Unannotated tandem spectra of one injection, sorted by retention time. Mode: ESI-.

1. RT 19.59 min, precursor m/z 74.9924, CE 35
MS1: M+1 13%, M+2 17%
| mass/charge | relative abundance |
| ----- | ----- |
| 74.9925 | 100 |

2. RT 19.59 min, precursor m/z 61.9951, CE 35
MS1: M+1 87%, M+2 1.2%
| mass/charge | relative abundance |
| ----- | ----- |
| 60.9919 | 1 |
| 61.9871 | 100 |
| 61.9952 | 44 |

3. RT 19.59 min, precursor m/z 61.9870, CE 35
| mass/charge | relative abundance |
| ----- | ----- |
| 60.9919 | 1 |
| 61.9871 | 100 |
| 61.9952 | 45 |

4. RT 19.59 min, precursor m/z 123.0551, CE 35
| mass/charge | relative abundance |
| ----- | ----- |
| 58.0286 | 9 |
| 64.0180 | 9 |
| 65.0133 | 15 |
| 81.0445 | 87 |
| 81.9975 | 4 |
| 82.0285 | 21 |
| 82.0399 | 7 |
| 85.9803 | 5 |
| 95.0125 | 4 |
| 95.0601 | 6 |
| 96.0443 | 5 |
| 118.0123 | 4 |
| 123.0552 | 100 |

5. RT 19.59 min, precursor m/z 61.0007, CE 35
| mass/charge | relative abundance |
| ----- | ----- |
| 60.9918 | 100 |

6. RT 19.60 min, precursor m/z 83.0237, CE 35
| mass/charge | relative abundance |
| ----- | ----- |
| 65.0133 | 2 |
| 65.9973 | 1 |
| 83.0238 | 100 |

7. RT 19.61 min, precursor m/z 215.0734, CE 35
| mass/charge | relative abundance |
| ----- | ----- |
| 64.9689 | 1 |
| 65.9570 | 12 |
| 65.9972 | 1 |
| 66.9648 | 21 |
| 74.9926 | 4 |
| 92.0493 | 3 |
| 93.0527 | 4 |
| 94.0368 | 1 |
| 132.9834 | 3 |
| 138.0388 | 3 |
| 139.0419 | 2 |
| 142.9963 | 4 |
| 143.9997 | 6 |
| 144.0080 | 5 |
| 147.0998 | 9 |
| 148.9608 | 24 |
| 149.1155 | 14 |
| 158.0072 | 2 |
| 159.0106 | 2 |
| 171.0192 | 1 |
| 172.0027 | 1 |
| 174.9403 | 7 |
| 188.9539 | 3 |
| 192.9513 | 4 |
| 192.9714 | 1 |
| 215.0735 | 100 |

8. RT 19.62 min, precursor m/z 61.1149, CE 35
| mass/charge | relative abundance |
| ----- | ----- |
| 60.9918 | 100 |

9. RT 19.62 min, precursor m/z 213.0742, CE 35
| mass/charge | relative abundance |
| ----- | ----- |
| 63.9612 | 9 |
| 64.9690 | 22 |
| 65.9684 | 2 |
| 66.9648 | 1 |
| 92.0493 | 3 |
| 93.0527 | 4 |
| 94.0366 | 1 |
| 136.0427 | 3 |
| 137.0463 | 1 |
| 141.0005 | 4 |
| 142.0041 | 5 |
| 146.0964 | 1 |
| 147.0998 | 8 |
| 148.1121 | 1 |
| 149.1155 | 11 |
| 156.0116 | 2 |
| 157.0152 | 2 |
| 213.0779 | 100 |

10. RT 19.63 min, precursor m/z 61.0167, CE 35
| mass/charge | relative abundance |
| ----- | ----- |
| 60.9918 | 100 |

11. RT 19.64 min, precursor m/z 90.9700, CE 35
| mass/charge | relative abundance |
| ----- | ----- |
| 50.0024 | 6 |
| 55.9793 | 1 |
| 64.0180 | 1 |
| 74.9895 | 10 |
| 90.9700 | 100 |

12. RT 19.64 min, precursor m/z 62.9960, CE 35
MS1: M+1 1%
| mass/charge | relative abundance |
| ----- | ----- |
| 60.9918 | 1 |
| 62.9961 | 100 |

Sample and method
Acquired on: Q Exactive
Preparation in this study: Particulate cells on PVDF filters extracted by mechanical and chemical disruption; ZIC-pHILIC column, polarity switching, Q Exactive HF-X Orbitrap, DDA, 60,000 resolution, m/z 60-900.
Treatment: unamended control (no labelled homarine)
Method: HILIC negative mode DDA
Time: 0 hours
Setting: Puget Sound seawater, 8 m depth, summer
Material: marine particulate matter on filter
Latitude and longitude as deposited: 48.15 N, 123.01 W
Study: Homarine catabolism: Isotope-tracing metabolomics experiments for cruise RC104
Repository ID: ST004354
